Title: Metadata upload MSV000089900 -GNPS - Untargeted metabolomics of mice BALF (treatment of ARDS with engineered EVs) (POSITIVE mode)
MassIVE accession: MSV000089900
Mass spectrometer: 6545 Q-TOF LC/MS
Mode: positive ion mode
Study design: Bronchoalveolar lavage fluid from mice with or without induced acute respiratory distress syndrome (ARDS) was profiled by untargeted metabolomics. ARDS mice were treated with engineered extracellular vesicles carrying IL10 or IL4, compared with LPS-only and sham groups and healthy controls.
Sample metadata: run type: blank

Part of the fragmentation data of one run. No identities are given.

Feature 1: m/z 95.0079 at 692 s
95.007 100
75.000 12
64.995 7
85.991 7
92.992 5
72.935 1

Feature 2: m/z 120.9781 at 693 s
88.951 100
89.018 30
75.002 25
93.012 20
59.006 18
90.993 12
102.994 12
64.977 10
56.942 9
93.972 8
61.002 8
50.973 7
93.067 7
92.995 6
84.959 6
62.982 6
103.035 5
101.955 3

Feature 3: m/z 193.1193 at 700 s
84.959 100
160.937 70
193.121 64
59.031 52
131.011 45
174.945 38
132.003 33
123.911 33
132.987 31
176.142 29
120.996 25
88.077 23
135.042 22
126.933 19
161.019 18
113.966 18
82.950 15
121.917 10
154.088 10
83.116 7
84.994 5
119.869 4

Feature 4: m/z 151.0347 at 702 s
103.014 100
133.025 42
86.956 34
84.959 27
123.041 22
92.999 22
133.067 20
88.995 18
118.962 13
56.942 13
122.944 13
121.011 12
87.935 10
92.948 10
119.009 10
81.068 9
58.958 7
88.981 6
100.955 6
121.071 4
102.974 4
55.933 4

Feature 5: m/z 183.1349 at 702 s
183.135 100
108.962 64
121.006 47
84.958 37
118.967 33
118.915 28
150.991 27
132.906 27
103.011 27
154.945 27
100.970 26
134.921 26
133.025 26
136.926 21
150.913 20
132.977 18
135.011 17
119.007 16
105.070 13
137.055 12
92.993 11
152.923 10

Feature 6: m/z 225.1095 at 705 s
225.109 100
193.081 8
192.938 4
168.904 4
149.057 3
90.975 2
206.940 2
119.085 1
164.098 1
207.009 1
210.009 1
206.954 1
193.154 1

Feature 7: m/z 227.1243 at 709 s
84.960 100
227.124 35
194.933 27
59.046 22
201.103 20
163.934 13
128.968 12
166.938 11
71.049 10
198.993 10
90.972 10
150.961 10
191.045 9
177.926 7
130.954 7
162.967 7
133.079 6
85.978 5
165.056 5
180.904 4
164.130 4
173.132 3

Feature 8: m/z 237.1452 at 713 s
190.942 100
172.941 97
164.915 87
218.934 86
186.970 84
194.951 81
84.958 61
170.932 59
237.146 54
137.000 43
87.981 39
192.932 37
208.855 35
176.962 31
204.981 27
150.955 26
177.052 18
219.996 17
191.175 15
56.963 14
233.128 12
215.981 12

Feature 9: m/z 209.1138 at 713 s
84.960 100
176.963 26
145.025 24
132.978 18
176.981 17
164.917 15
161.038 15
190.939 14
191.042 13
110.971 13
151.106 12
164.943 11
177.961 11
88.980 10
144.929 9
105.066 9
161.134 7
105.030 6
56.049 4

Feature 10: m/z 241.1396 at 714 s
103.957 100
162.970 90
177.029 78
156.062 64
190.941 62
223.033 56
209.954 43
204.904 42
163.934 39
164.942 37
201.955 37
197.062 36
163.040 35
139.116 34
88.979 33
208.964 33
161.034 28
158.976 26
172.954 26
197.799 16
208.938 9
191.910 9

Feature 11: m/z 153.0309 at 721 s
153.031 100
120.977 44
121.007 19
88.952 15
135.019 8
122.968 7
136.990 7
135.112 3
135.041 2

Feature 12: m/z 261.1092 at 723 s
184.923 100
261.106 96
185.046 91
189.938 80
196.988 69
210.927 56
197.011 53
193.106 34
172.899 32
160.918 30
119.080 30
210.998 29
178.928 26
149.096 26
177.091 26
195.003 24
210.903 23
197.096 22
152.979 21
212.998 21
216.097 18
82.993 18

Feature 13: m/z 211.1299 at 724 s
178.956 100
56.972 52
114.986 39
57.034 39
192.936 33
134.997 23
56.963 19
161.028 18
84.959 17
132.948 15
151.112 14
196.077 14
162.982 11
165.121 11
151.144 10
174.952 10
99.077 10
146.969 8
175.072 7
165.151 7
193.218 6
144.911 5

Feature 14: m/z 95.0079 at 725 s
95.008 100
90.011 17
75.000 6
61.027 2
90.053 1

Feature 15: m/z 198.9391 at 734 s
84.960 100
121.103 17
166.957 15
136.983 14
198.938 14
135.018 13
150.966 12
134.978 11
134.938 10
166.938 10
180.969 9
138.962 9
120.988 8
79.053 7
121.020 7
105.037 6
136.914 6
168.892 6
154.948 6
83.082 4
71.083 4
111.044 3

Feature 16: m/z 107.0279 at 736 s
75.002 100
89.019 58
59.008 35
74.931 31
77.016 21
65.978 21
82.960 17
88.961 10
75.024 7

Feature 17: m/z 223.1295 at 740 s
58.960 100
97.100 92
84.957 88
206.892 81
191.969 77
127.004 59
151.034 53
126.941 52
81.018 52
153.093 50
161.034 49
205.084 49
165.019 47
173.948 44
190.962 43
205.123 40
215.082 36
204.889 27
144.962 23
175.048 23
186.975 22
79.052 13

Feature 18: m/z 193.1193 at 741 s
193.120 100
161.011 29
160.989 21
148.958 20
172.932 19
84.959 14
176.970 12
162.965 12
164.946 10
117.021 9
133.102 8
160.962 8
131.009 7
175.002 4
171.815 4
128.957 2
149.010 1

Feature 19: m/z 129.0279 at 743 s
129.030 100
97.003 19
100.930 13
85.016 7
118.941 5
109.023 5
100.956 4
85.002 4
83.004 4
74.951 3
84.959 2
111.111 2
100.988 1
83.023 1
118.969 1

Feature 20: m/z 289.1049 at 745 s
289.102 100
60.080 78
208.930 71
225.044 46
84.958 42
178.128 41
90.975 39
224.916 38
228.890 31
225.073 31
252.937 24
256.989 24
223.935 22
210.918 21
237.927 21
202.959 19
239.895 18
238.892 16
181.072 13
225.113 13
206.924 11
152.123 10

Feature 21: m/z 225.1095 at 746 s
84.959 100
161.995 88
151.056 83
118.959 76
94.075 55
163.028 44
98.096 42
192.937 38
178.974 31
167.005 28
84.078 24
195.878 24
146.964 21
105.066 19
193.043 17
184.167 14
119.083 13
90.979 11
160.940 9
142.985 7
193.004 7
53.030 7

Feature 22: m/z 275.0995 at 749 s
229.110 100
171.067 97
113.028 69
245.086 42
105.020 34
206.925 31
140.915 25
111.011 24
135.034 23
131.117 20
178.929 20
271.035 19
215.101 18
182.920 17
155.105 17
195.003 16
115.005 16
84.960 15
170.989 15
82.998 14
185.085 14
88.952 13

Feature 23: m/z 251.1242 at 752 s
222.886 100
201.002 89
142.981 77
200.960 75
186.971 67
210.961 66
195.903 63
186.990 63
204.987 57
177.161 51
145.100 47
192.137 44
232.955 40
161.026 40
213.940 36
218.941 34
113.005 33
140.982 32
57.070 28
175.966 27
251.127 24
84.957 23

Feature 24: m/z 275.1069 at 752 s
171.066 100
113.025 86
229.114 60
173.050 31
256.922 27
225.089 26
224.906 25
224.934 23
242.981 21
169.031 20
123.076 20
205.935 18
256.991 17
196.983 16
190.943 14
243.051 14
125.026 14
243.103 14
84.958 13
219.915 13
227.089 13
57.068 12

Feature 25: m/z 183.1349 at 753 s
118.962 100
134.932 97
147.038 96
95.085 86
125.096 71
138.975 66
157.934 63
132.901 53
135.000 47
107.084 46
121.014 44
165.009 41
67.052 40
56.963 36
124.035 35
105.034 34
164.939 33
110.974 33
165.164 32
136.931 30
108.963 30
86.954 29

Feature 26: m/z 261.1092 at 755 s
261.109 100
179.091 36
184.960 35
136.931 31
86.953 29
225.014 18
84.959 17
117.002 15
112.973 13
144.996 12
232.914 11
217.129 9
196.969 8
216.920 7
86.973 4
211.068 3
86.996 3
242.296 2
84.982 2
221.959 2
185.073 1

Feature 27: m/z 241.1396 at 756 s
209.115 100
209.056 60
172.954 44
84.963 43
223.171 26
196.926 25
193.106 24
213.077 21
67.055 18
204.954 16
150.946 16
196.905 16
180.955 13
158.972 10
224.916 6
190.977 5
209.169 4

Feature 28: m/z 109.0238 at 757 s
109.023 100
79.014 23
92.981 11
88.966 8
81.034 7
61.026 5
101.006 4
102.007 3
94.936 1

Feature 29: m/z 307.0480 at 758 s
233.011 100
189.022 88
203.057 58
112.960 58
160.989 57
307.046 57
235.065 50
128.072 49
155.994 41
235.128 36
207.030 35
163.001 33
84.957 33
246.915 27
214.914 27
205.080 25
81.015 24
64.975 22
210.912 22
84.995 21
275.947 20
244.922 19

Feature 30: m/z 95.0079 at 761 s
95.008 100
79.002 13
77.005 10
62.981 8
56.993 4
66.932 1

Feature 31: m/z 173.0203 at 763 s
124.963 100
154.971 54
106.951 48
127.012 32
109.100 31
94.960 30
99.961 30
110.993 28
126.969 28
72.937 26
95.009 24
62.982 23
131.087 23
96.958 21
99.001 21
84.961 20
58.960 20
68.982 20
122.945 15
110.954 15
95.947 14
51.938 11

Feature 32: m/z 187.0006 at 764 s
187.001 100
155.003 66
155.107 58
154.975 33
171.032 27
137.094 20
93.069 15
168.996 13
158.955 13
159.972 11
168.955 10
55.051 9
151.144 7
127.112 6
138.979 5
155.953 4
137.113 4
170.953 3
169.119 3
105.979 2

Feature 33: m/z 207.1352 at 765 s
84.959 100
57.071 32
70.980 30
142.936 27
174.981 24
69.067 23
107.071 21
190.081 20
156.971 15
107.007 12
81.072 11
130.977 11
128.952 11
161.081 11
94.064 10
107.019 5
85.023 5
126.958 4

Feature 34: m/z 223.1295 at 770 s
149.022 100
186.970 37
84.960 25
174.938 23
132.980 17
145.062 15
159.118 14
81.070 11
176.990 10
58.958 10
180.875 9
132.994 8
204.975 8
193.111 8
190.941 6
190.965 6
146.956 6
161.019 6
163.072 6
223.128 6
204.900 4
172.926 4

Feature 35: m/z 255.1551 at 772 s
255.157 100
222.990 9
143.105 5
222.962 4
222.936 4
223.038 3
237.093 3
239.890 2
223.122 2
224.161 2
125.093 2
69.069 2
237.221 2
237.876 2
213.071 1
237.179 1
185.149 1

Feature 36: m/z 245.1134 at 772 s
241.853 100
183.085 97
180.956 90
226.906 85
227.253 71
212.988 65
73.042 56
213.155 54
227.038 51
206.981 51
171.031 49
208.918 48
185.041 48
224.909 43
245.110 37
84.960 25
228.226 19
189.068 16
194.922 14
70.064 11
183.121 8
199.033 7

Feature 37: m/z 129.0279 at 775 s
97.003 100
56.942 38
76.998 19
95.008 17
79.013 15
55.054 12
100.950 10
109.024 10
85.022 8
55.934 7
68.981 7
78.985 7
96.937 7
83.088 5

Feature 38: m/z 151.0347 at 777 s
103.012 100
88.998 85
84.959 83
73.003 50
133.022 50
119.006 45
55.018 44
88.977 42
132.978 42
122.940 34
104.997 31
86.966 30
93.000 29
99.006 20
93.055 19
68.979 16
102.968 15
118.979 9
109.059 5
93.932 5

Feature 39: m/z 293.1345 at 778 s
293.135 100
218.125 64
110.975 21
237.073 20
135.078 19
244.924 17
261.079 15
239.013 13
240.882 12
260.942 12
84.962 12
160.117 11
109.100 11
230.954 11
229.917 11
158.145 11
215.076 10
87.984 9
104.952 9
127.030 8
274.983 8
177.036 7

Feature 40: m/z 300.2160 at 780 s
195.137 100
284.954 99
229.950 79
231.921 75
281.938 74
236.955 70
119.082 61
137.130 58
282.932 55
167.108 50
221.006 50
234.956 48
224.922 46
249.962 38
210.862 38
140.137 36
231.953 35
218.991 34
261.938 34
232.945 33
164.980 32
193.154 31

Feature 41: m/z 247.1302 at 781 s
140.916 100
214.919 39
84.959 35
182.963 26
171.028 23
157.053 13
96.928 12
229.231 12
158.927 11
201.078 10
64.977 10
202.915 8
138.958 7
155.056 7
90.977 7
98.062 6
170.923 6
113.977 6
215.009 5
189.019 5
172.880 5
183.964 5

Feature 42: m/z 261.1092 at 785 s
261.108 100
98.983 67
228.944 49
196.940 46
139.073 42
84.957 40
136.930 33
158.150 30
228.970 28
55.017 26
185.901 24
212.880 21
242.920 17
173.021 16
167.936 16
224.910 14
185.987 14
229.121 12
213.123 11
184.902 7
198.964 6
226.189 5

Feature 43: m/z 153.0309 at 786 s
120.978 100
153.029 43
135.022 19
136.991 9
88.951 8
120.933 7
133.022 6
93.033 5
120.951 5
124.927 4
134.957 3

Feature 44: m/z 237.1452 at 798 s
84.961 100
192.936 98
143.069 95
216.938 84
237.142 84
146.931 68
163.033 63
218.937 63
175.051 63
80.049 60
56.965 49
219.997 33
218.994 32
204.977 32
205.116 31
204.892 31
140.983 30
117.073 29
186.969 29
154.976 26
205.039 25
62.952 24

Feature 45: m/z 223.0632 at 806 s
207.031 100
190.966 13
190.992 10
98.990 6
84.958 5
205.070 5
209.010 5
116.965 5
190.943 5
208.032 5
99.079 5
143.085 5
172.951 4
73.046 4
149.018 3

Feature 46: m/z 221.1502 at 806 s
166.095 100
144.932 70
116.906 68
188.913 58
160.038 57
201.987 46
90.976 43
166.108 41
176.888 39
84.957 33
175.005 32
177.000 31
162.912 28
146.966 24
202.960 20
158.966 20
56.962 19
188.980 17
162.966 17
175.145 11
144.911 9
136.873 9

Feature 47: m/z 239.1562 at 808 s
227.118 100
69.032 91
81.066 78
84.960 69
71.048 66
163.072 61
135.079 56
175.930 47
148.952 46
59.049 43
188.941 42
174.941 38
161.938 37
206.880 34
88.951 29
144.923 28
105.034 28
202.913 27
95.085 24
209.067 23
211.068 22
190.027 22

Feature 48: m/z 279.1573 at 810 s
214.916 100
279.154 56
84.959 41
57.069 31
227.914 26
261.144 21
170.924 20
247.145 18
201.075 18
219.117 17
80.949 16
260.898 15
210.930 15
247.073 14
135.063 12
141.048 11
242.931 9
188.932 9
172.971 8
59.047 8
229.091 7
61.082 7

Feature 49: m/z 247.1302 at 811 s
140.916 100
170.929 58
214.917 51
68.995 51
182.966 42
84.961 41
247.128 39
138.971 33
152.996 32
164.963 30
57.068 28
183.070 27
105.066 26
219.886 24
141.093 24
166.975 21
86.065 19
158.923 17
186.969 17
215.058 17
209.990 13
205.947 11

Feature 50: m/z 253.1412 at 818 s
188.945 100
175.025 92
221.092 91
202.951 83
111.115 79
206.953 74
204.134 64
197.082 48
232.949 45
216.935 45
226.079 41
144.940 35
203.041 35
219.134 25
169.084 24
188.973 22
84.957 14
66.098 11
204.160 6
206.989 4

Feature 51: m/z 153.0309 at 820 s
153.030 100
120.979 75
121.040 13
135.114 10
88.952 9
124.964 9
116.985 7
105.011 7
131.950 7
135.021 4
139.922 3

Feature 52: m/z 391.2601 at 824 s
149.022 100
391.258 94
283.045 22
359.201 21
80.049 21
71.084 18
373.096 17
347.181 16
331.190 16
310.233 13
218.998 12
311.223 12
294.130 11
355.259 10
373.191 9
290.159 9
284.911 9
181.119 9
326.953 8
373.235 8
347.213 7
198.934 7

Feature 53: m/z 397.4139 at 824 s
397.414 100
186.221 22
71.085 17
158.188 13
214.250 8
273.112 6
191.011 5
130.155 5
365.193 5
360.872 5
350.907 4
332.958 4
346.967 4
363.049 4
317.195 4
361.232 3
228.016 3
349.284 3
212.161 3
351.203 3
237.111 2
365.145 2

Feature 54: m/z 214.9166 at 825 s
214.917 100
197.167 11
83.082 9
196.960 9
197.149 6
164.927 5
182.960 5
201.018 3
99.042 2
198.923 2
108.958 2
182.934 2
170.931 2
185.092 2
138.966 1
182.905 1
197.222 1

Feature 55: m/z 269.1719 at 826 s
205.052 100
190.936 88
192.942 82
218.935 76
250.965 75
204.955 69
204.926 52
215.175 45
222.950 44
167.104 43
188.970 37
216.939 35
208.975 30
57.066 29
57.031 28
232.928 27
81.069 25
222.913 22
139.956 17
236.914 15
205.002 13
160.973 12

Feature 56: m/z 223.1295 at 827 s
207.030 100
84.958 27
191.000 24
172.954 23
72.938 17
187.149 16
190.947 12
190.962 10
191.040 10
123.114 9
176.980 9
57.068 8
88.974 8
146.927 6
153.063 5
134.940 4

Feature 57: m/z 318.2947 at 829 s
318.295 100
256.261 20
282.257 13
88.078 6
299.046 3
153.036 3
300.295 3
67.054 3
222.941 2
300.259 2
195.137 1
213.059 1
87.981 1
256.994 1
287.008 1
268.917 1
114.070 1
150.096 1
284.190 1
99.079 1
207.029 1
257.255 1

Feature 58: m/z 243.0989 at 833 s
166.939 100
180.941 89
73.026 76
192.935 71
195.004 64
196.940 61
209.925 55
206.054 47
178.958 47
182.870 46
92.056 43
225.067 31
100.929 30
127.110 29
179.963 28
166.918 26
57.031 26
117.025 24
84.956 20
123.117 19
195.091 18
211.038 15

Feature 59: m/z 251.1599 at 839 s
84.960 100
140.979 93
105.070 63
88.980 61
57.071 58
214.940 50
233.045 49
186.984 44
121.101 43
200.960 42
81.068 37
124.928 37
201.962 35
201.946 34
205.986 34
222.939 31
129.012 30
219.972 28
218.977 26
174.990 26
186.903 24
142.981 24

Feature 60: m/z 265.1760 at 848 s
265.179 100
233.039 11
214.988 9
219.003 8
232.993 6
247.168 5
229.052 5
214.913 4
232.959 3
139.036 2
198.943 2
193.087 2
103.126 2
232.902 2
249.939 1
246.989 1
161.090 1
215.066 1
233.092 1
81.029 1

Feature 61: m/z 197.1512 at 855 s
151.148 100
169.154 66
132.902 59
95.084 52
161.135 34
107.984 28
105.915 27
113.919 26
85.059 16
197.154 12
99.046 12
57.034 11
132.925 10
151.177 9
64.977 7
169.185 7
150.951 7
151.200 5

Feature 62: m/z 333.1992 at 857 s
149.059 100
333.200 66
150.062 60
207.133 13
240.872 12
301.175 11
256.995 11
282.886 10
213.124 10
189.123 9
255.128 9
287.004 9
226.907 8
254.994 7
303.034 7
269.881 6
208.949 6
174.020 5
254.918 5
315.909 5
133.099 5
84.961 5

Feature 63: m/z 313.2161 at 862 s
135.080 100
91.052 38
167.104 22
169.134 21
130.156 19
253.016 18
191.142 17
113.095 16
56.057 15
84.959 15
259.207 15
137.128 14
281.157 14
155.108 13
250.987 13
235.171 12
71.083 12
230.908 12
109.098 11
225.074 11
276.986 10
296.099 10
